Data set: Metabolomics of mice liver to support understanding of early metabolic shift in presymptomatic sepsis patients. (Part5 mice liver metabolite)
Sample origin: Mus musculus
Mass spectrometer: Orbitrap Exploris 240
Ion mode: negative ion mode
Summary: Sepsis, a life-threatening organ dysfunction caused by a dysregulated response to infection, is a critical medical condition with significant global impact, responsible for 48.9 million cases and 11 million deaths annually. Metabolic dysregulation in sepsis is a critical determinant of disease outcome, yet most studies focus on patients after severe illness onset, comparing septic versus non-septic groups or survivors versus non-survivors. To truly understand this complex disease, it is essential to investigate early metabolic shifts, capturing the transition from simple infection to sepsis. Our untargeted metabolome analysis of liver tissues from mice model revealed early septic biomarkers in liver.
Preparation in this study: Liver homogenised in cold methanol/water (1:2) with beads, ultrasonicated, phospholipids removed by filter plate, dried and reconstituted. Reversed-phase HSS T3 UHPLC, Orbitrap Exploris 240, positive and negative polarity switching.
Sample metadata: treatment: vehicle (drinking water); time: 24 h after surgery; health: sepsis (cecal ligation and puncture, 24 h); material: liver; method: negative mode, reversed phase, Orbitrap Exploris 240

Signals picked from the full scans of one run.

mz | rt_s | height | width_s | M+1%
293.151 | 364 | 1.5e5 | 2 | -
734.384 | 364 | 1.1e5 | 3 | -
267.848 | 364 | 5.1e4 | 55 | -
248.904 | 364 | 9.8e4 | 44 | -
133.907 | 364 | 9.1e4 | 31 | -
163.897 | 364 | 5.1e4 | 6 | -
278.115 | 365 | 1.6e5 | 3 | -
325.833 | 365 | 4.2e4 | 76 | -
168.836 | 366 | 1.0e5 | 67 | -
171.012 | 366 | 6.5e4 | 6 | -
302.172 | 367 | 4.5e4 | 3 | -
231.871 | 367 | 1.1e5 | 74 | -
308.864 | 367 | 8.0e4 | 89 | -
159.897 | 367 | 4.7e4 | 7 | -
357.251 | 367 | 4.6e4 | 2 | -
261.128 | 368 | 1.2e5 | 3 | -
394.198 | 368 | 1.0e5 | 2 | -
221.093 | 368 | 9.8e4 | 3 | -
346.162 | 368 | 6.0e4 | 2 | -
288.157 | 368 | 5.6e4 | 3 | -
262.858 | 368 | 4.2e4 | 8 | -
134.875 | 368 | 3.8e4 | 58 | -
316.801 | 369 | 7.6e4 | 58 | -
203.082 | 369 | 1.3e5 | 3 | -
348.005 | 369 | 9.8e4 | 3 | -
349.013 | 369 | 7.1e4 | 3 | -
315.117 | 369 | 3.6e4 | 4 | -
293.151 | 370 | 1.3e5 | 3 | -
385.257 | 370 | 8.4e4 | 3 | -
374.078 | 370 | 7.6e4 | 4 | -
364.049 | 370 | 5.7e4 | 3 | -
289.973 | 370 | 5.3e4 | 3 | -
354.021 | 370 | 4.9e4 | 3 | -
279.944 | 370 | 4.1e4 | 3 | -
145.051 | 371 | 1.6e5 | 3 | -
141.868 | 371 | 5.2e4 | 60 | -
269.915 | 371 | 4.5e4 | 3 | -
190.054 | 371 | 8.7e4 | 3 | -
174.865 | 371 | 4.4e4 | 27 | -
172.830 | 372 | 9.3e4 | 65 | -
117.056 | 372 | 8.7e4 | 3 | -
380.031 | 372 | 5.3e4 | 3 | -
136.872 | 373 | 4.5e4 | 82 | -
189.077 | 373 | 4.1e4 | 3 | -
330.167 | 373 | 3.7e4 | 4 | -
239.903 | 373 | 1.8e5 | 87 | -
238.858 | 373 | 1.2e5 | 60 | -
178.880 | 373 | 5.2e4 | 53 | -
185.845 | 374 | 2.0e5 | 42 | -
240.855 | 375 | 7.8e4 | 60 | -
302.172 | 375 | 4.5e4 | 3 | -
261.128 | 375 | 9.2e4 | 3 | -
549.268 | 376 | 9.7e4 | 3 | -
269.838 | 377 | 3.2e4 | 11 | -
279.099 | 377 | 7.7e4 | 3 | -
261.088 | 377 | 5.7e4 | 3 | -
295.881 | 377 | 3.7e4 | 14 | -
311.943 | 378 | 1.5e5 | 3 | -
301.914 | 378 | 1.5e5 | 3 | -
303.913 | 378 | 7.9e4 | 18 | -
291.885 | 378 | 7.5e4 | 3 | -
282.989 | 378 | 3.9e4 | 3 | -
364.049 | 379 | 1.9e5 | 3 | -
354.020 | 379 | 1.2e5 | 3 | -
407.193 | 379 | 6.0e4 | 3 | -
318.798 | 379 | 4.7e4 | 71 | -
158.082 | 379 | 4.4e4 | 3 | -
250.884 | 380 | 5.1e4 | 54 | -
193.839 | 380 | 4.7e4 | 57 | -
155.897 | 380 | 4.0e4 | 65 | -
158.847 | 381 | 3.6e4 | 58 | -
676.325 | 381 | 1.1e5 | 3 | 70
189.858 | 382 | 1.2e5 | 72 | -
165.019 | 382 | 7.7e4 | 5 | -
462.182 | 382 | 6.0e4 | 3 | -
199.887 | 382 | 4.4e4 | 78 | -
121.029 | 382 | 4.4e4 | 5 | -
724.881 | 382 | 4.2e4 | 3 | -
214.880 | 382 | 3.5e4 | 64 | -
248.887 | 383 | 1.4e5 | 73 | -
263.140 | 383 | 7.5e4 | 3 | -
210.867 | 383 | 5.2e4 | 28 | -
233.861 | 384 | 9.6e4 | 59 | -
556.720 | 384 | 3.9e4 | 43 | -
213.915 | 385 | 1.4e5 | 44 | -
150.876 | 385 | 5.0e4 | 6 | -
193.858 | 385 | 3.3e4 | 13 | -
226.892 | 385 | 3.2e4 | 30 | -
201.889 | 385 | 1.7e5 | 43 | -
148.879 | 385 | 1.4e5 | 43 | -
238.875 | 385 | 1.4e5 | 44 | -
119.907 | 385 | 1.2e5 | 4 | -
224.895 | 385 | 1.2e5 | 22 | -
304.130 | 385 | 1.0e5 | 3 | -
203.886 | 385 | 1.0e5 | 43 | -
157.899 | 385 | 7.3e4 | 44 | -
235.858 | 385 | 7.2e4 | 37 | -
230.843 | 385 | 6.4e4 | 57 | -
163.897 | 385 | 5.5e4 | 4 | -
214.867 | 385 | 3.9e4 | 23 | -
